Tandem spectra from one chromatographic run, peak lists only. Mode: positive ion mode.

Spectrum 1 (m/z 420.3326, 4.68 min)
strong (>30%): 121.0400 146.0802 151.0499 252.2283 359.2119 385.2365 418.2686 420.3305
medium (5-30%): 134.0885 386.3023

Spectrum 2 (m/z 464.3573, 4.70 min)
strong (>30%): 464.3546
medium (5-30%): 87.0418 146.0840 147.1045 165.0845 191.1016 254.2200 278.0056 299.0744 449.7544

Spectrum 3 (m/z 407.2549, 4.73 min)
strong (>30%): 105.0525 121.0407 143.1092 173.1292 221.1442 245.1567 362.2980 368.7578 372.2525 391.1512

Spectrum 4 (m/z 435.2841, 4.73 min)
strong (>30%): 93.0685 103.0728 228.1717 231.1476 257.1519 296.1835 299.0900 365.2613 407.2676 435.2806

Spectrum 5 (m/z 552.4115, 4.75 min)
strong (>30%): 552.4108
medium (5-30%): 110.0343 133.0871 221.1472 272.0937 284.0909 331.1790 338.2177 536.3834 544.6053

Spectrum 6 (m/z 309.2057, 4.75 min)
strong (>30%): 135.0763 142.0925 159.1149 161.1313 228.1264 245.1827 263.1915 291.1658 291.1958 307.1909

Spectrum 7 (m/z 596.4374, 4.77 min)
strong (>30%): 596.4334
medium (5-30%): 144.0744 175.0921 193.0510 206.0574 243.1440 345.2003 382.2384 480.3595 481.9026

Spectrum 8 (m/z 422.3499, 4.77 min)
strong (>30%): 422.3447
medium (5-30%): 137.1297 157.0028 170.0620 177.0215 256.2646 271.1985 272.2587 286.2747 386.2419

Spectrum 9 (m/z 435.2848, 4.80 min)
strong (>30%): 435.2821
medium (5-30%): 102.0700 112.0818 131.0821 133.0876 139.0504 224.0745 345.2011 417.2700 433.2642

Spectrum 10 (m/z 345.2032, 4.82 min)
strong (>30%): 155.1064 214.0746 222.1100 240.2382 251.1596 254.2540 273.1798 317.1761 343.1842 343.2939

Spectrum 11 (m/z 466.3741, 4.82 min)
strong (>30%): 466.3738
medium (5-30%): 133.0785 286.2756 298.1855 374.3283 374.3537 381.1296 425.1060 448.3185 464.3777

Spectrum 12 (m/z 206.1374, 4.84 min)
strong (>30%): 206.1353
medium (5-30%): 171.1195 175.1055
weak (<5%): 188.1208

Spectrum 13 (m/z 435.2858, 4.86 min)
strong (>30%): 435.2845
medium (5-30%): 121.0369 139.0475
weak (<5%): 93.0684 140.0547 141.1243 180.0784 191.1730 228.1151 417.2677

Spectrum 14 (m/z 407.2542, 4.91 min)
strong (>30%): 407.2519
medium (5-30%): 121.0362 130.0500 212.2343 313.3049 387.1477 388.2022 389.2475 390.2418 393.2777

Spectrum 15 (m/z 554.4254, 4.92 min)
strong (>30%): 89.0572 113.0598 131.0953 133.0866 195.0995 307.9352 419.2199 516.3435 524.2402 551.3046

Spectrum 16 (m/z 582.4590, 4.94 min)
strong (>30%): 133.0835 186.1137 193.0511 255.1019 471.7536 561.8799 579.3681 580.3738
medium (5-30%): 369.6631 525.2709

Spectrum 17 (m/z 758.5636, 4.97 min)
strong (>30%): 758.5590
medium (5-30%): 206.0536 240.2736 399.7405 476.3898 520.4247 564.4417 603.3041 754.5285 754.6643

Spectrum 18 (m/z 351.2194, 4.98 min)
strong (>30%): 189.0878 334.2048 351.2241
medium (5-30%): 289.2121 305.2063 315.1921 316.1886 333.2069 335.2198 349.1935

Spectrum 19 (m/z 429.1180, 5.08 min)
strong (>30%): 385.0896 429.1175
medium (5-30%): 193.0502 228.1239 254.2493 341.0527 386.0903 395.2881 409.3080 410.3103

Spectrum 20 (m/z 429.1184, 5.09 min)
strong (>30%): 429.1176
medium (5-30%): 111.1139 159.0768 193.0486 228.1167 254.2473 281.0924 385.0852 386.0896 404.1008

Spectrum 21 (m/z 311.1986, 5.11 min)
strong (>30%): 98.9825 143.0147
medium (5-30%): 122.1024 144.9345 161.0309 243.2413 266.1522 268.2914 277.2379 295.2285

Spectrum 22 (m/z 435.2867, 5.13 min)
strong (>30%): 435.2813
medium (5-30%): 95.0842 175.1034 218.0923 241.1790 266.2414 351.3659 383.7300 417.2822 433.2473

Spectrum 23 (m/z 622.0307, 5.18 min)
strong (>30%): 622.0251
medium (5-30%): 193.0508 206.0549 237.0743 329.9689 341.0594 421.6930 614.5573 619.3600 620.3785

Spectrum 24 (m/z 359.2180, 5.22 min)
strong (>30%): 359.2141
medium (5-30%): 132.0520 149.0757 230.1712 237.1275 279.2320 291.2334 306.2512 315.1572 357.2051

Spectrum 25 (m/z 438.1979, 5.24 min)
strong (>30%): 435.2794 436.2874 438.1951
medium (5-30%): 97.1004 121.0362 141.1523 269.1537 417.2638 419.2860 435.3160

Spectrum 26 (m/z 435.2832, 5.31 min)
strong (>30%): 435.2797
medium (5-30%): 81.0318 143.0101 185.1363 205.1582 207.1357 245.1854 281.1335 367.1524 409.9552

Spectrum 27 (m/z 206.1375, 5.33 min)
strong (>30%): 206.1355
medium (5-30%): 76.0764 102.0599 147.0476 170.1158 188.1289

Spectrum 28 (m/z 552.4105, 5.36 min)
strong (>30%): 314.2667 358.2935 402.3206 446.3461 552.4110
medium (5-30%): 359.2967 403.3198 447.3511 490.3717 534.4039

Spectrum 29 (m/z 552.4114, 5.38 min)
strong (>30%): 314.2661 358.2960 402.3220 446.3463 552.4094
medium (5-30%): 359.2945 370.2428 403.3225 447.3520 490.3727

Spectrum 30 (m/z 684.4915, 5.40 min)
strong (>30%): 358.2909 402.3188 446.3471 490.3680 491.3767 534.3978 578.4276 684.4863
medium (5-30%): 447.3517 640.4626

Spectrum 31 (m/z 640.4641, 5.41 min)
strong (>30%): 402.3229 446.3447 447.3532 490.3736 534.3911 640.4650
medium (5-30%): 133.0874 314.2738 491.3794 630.9112

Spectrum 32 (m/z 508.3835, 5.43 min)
strong (>30%): 226.2152 508.3846
medium (5-30%): 99.0798 227.2205 229.0445 270.2366 293.1981 464.3527 471.3384 505.3095

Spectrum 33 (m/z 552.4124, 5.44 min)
strong (>30%): 226.2162 227.2209 552.4075
medium (5-30%): 161.0817 193.0473 243.1109 371.2683 431.2540 521.2701 526.9980

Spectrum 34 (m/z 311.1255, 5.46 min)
strong (>30%): 311.1220
medium (5-30%): 142.9410 189.0873 245.0834 250.2245 268.1739 291.1959 293.1436 295.2229 309.1854

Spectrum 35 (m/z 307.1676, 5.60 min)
strong (>30%): 307.1664
medium (5-30%): 113.0561 176.9841 189.1588 200.0193 235.0190 245.2157 262.2319 263.2088 285.1926

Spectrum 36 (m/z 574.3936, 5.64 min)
strong (>30%): 574.3859
medium (5-30%): 147.1011 212.0384 292.1629 367.2299 494.6890 572.3646
weak (<5%): 198.1102 231.0966 554.9643

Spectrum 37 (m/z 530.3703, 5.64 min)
strong (>30%): 530.3634
medium (5-30%): 133.0776 229.2007 275.1058 323.2123 511.3377 525.9434 527.3578 528.3203 528.4117

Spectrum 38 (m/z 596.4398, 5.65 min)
strong (>30%): 87.0433 107.0770 117.0927 314.2691 339.1595 359.2910 402.3187 403.3313 446.3567 594.3583

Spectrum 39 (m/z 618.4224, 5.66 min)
strong (>30%): 618.4158
medium (5-30%): 87.0418 101.0896 373.9568 411.3495 448.1755 450.2865 577.9663 615.8566 616.4534

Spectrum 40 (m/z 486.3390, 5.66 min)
strong (>30%): 486.3358
medium (5-30%): 89.0577 116.0811 133.0969 245.0085 294.2015 335.0518 373.1570 375.7008 467.3031

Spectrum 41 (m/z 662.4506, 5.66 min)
strong (>30%): 662.4413
medium (5-30%): 87.0423 103.0176 175.1342 235.1178 349.1808 471.2133 565.3657 581.3665 660.4998

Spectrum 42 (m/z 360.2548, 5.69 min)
strong (>30%): 255.2365 256.2238 315.1981
medium (5-30%): 145.0090 273.2262 294.9858 318.2964 342.1434 344.2630 358.2319

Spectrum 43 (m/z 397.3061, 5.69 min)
strong (>30%): 112.0739 175.1059 319.2255 337.1747
medium (5-30%): 158.0829 287.1940 311.2266 338.1743 359.1590 380.3227

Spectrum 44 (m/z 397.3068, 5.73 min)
strong (>30%): 112.0745 175.1081 397.3065
medium (5-30%): 111.0419 129.0961 157.0962 173.1269 227.0821 250.2257 379.2994

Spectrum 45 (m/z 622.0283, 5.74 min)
strong (>30%): 622.0310
medium (5-30%): 195.1053 319.2222 337.1048 393.9713 419.2896 475.9901 565.0070 620.3168 620.4094

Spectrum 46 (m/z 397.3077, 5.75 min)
strong (>30%): 112.0745 175.1060 379.3202 397.3077
medium (5-30%): 113.0704 215.1427 355.2679 357.1505 362.3153 373.1940

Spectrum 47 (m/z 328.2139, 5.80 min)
strong (>30%): 231.2352 248.2601 292.2334 311.1992
medium (5-30%): 203.1793 216.1353 268.2617 269.2021 273.2574 326.2501

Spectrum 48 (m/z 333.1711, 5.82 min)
strong (>30%): 253.2128
medium (5-30%): 109.0989 184.2054 194.1057 195.1196 257.1427 261.1380 270.2411 275.0370 279.1809

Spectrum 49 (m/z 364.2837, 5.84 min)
strong (>30%): 319.2217
medium (5-30%): 145.1033 157.0638 273.2204 301.2124 306.2188 320.2271 321.2318 325.2013 364.2855

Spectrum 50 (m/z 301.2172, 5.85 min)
strong (>30%): 193.1208 201.1617 240.2266 255.2087 301.2174
medium (5-30%): 120.0830 159.1148 171.1223 219.2012 260.1130

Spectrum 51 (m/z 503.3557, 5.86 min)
strong (>30%): 501.3207 503.3570
medium (5-30%): 187.1491 189.1630 328.1485 409.3102 410.3092 413.3079 414.3018 455.3177

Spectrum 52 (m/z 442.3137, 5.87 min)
strong (>30%): 442.3150
medium (5-30%): 95.0851 99.0430 107.0839 133.0858 189.1627 263.2025 358.1529 439.3439 440.3960

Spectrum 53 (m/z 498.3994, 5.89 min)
strong (>30%): 133.0905 136.1162 341.2500 369.2775 395.2829 409.3162 481.3661 482.3732 496.3068 498.3950

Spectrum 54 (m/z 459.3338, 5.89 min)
strong (>30%): 459.3291
medium (5-30%): 133.0889 163.1451 205.1656 401.2471 457.3123
weak (<5%): 135.1157 139.0332 339.1718 452.2869

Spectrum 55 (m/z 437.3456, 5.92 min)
strong (>30%): 256.2171 357.1462 437.3448
medium (5-30%): 192.1322 215.1790 228.1815 278.0600 307.2419 433.2372 435.2939

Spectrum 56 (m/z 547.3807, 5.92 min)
strong (>30%): 228.1203 547.3802
medium (5-30%): 114.0653 133.0829 169.1011 177.1104 381.2277 459.2167 511.3445 538.3835

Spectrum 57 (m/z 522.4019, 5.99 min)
strong (>30%): 240.2295 522.3982
medium (5-30%): 241.2325 478.3712 494.4028
weak (<5%): 212.2376 450.3828 479.3716

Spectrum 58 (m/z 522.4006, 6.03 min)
strong (>30%): 240.2305 241.2319 478.3732 522.3990
medium (5-30%): 143.1878 242.2412 479.3688 494.4060 512.3745 519.3292

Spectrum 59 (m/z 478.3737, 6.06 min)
strong (>30%): 240.2312
medium (5-30%): 117.0894 165.0890 173.1503 184.0994 241.2319 253.1386 357.4207 395.1634 441.3354

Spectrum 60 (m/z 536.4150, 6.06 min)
strong (>30%): 254.2470
medium (5-30%): 255.2487 492.3927 536.4167
weak (<5%): 493.3947

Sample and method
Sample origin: Homo sapiens
Mass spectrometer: maXis
Preparation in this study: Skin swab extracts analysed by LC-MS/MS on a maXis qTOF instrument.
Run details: material: skin swab extract
Title: skin swabs
Accession: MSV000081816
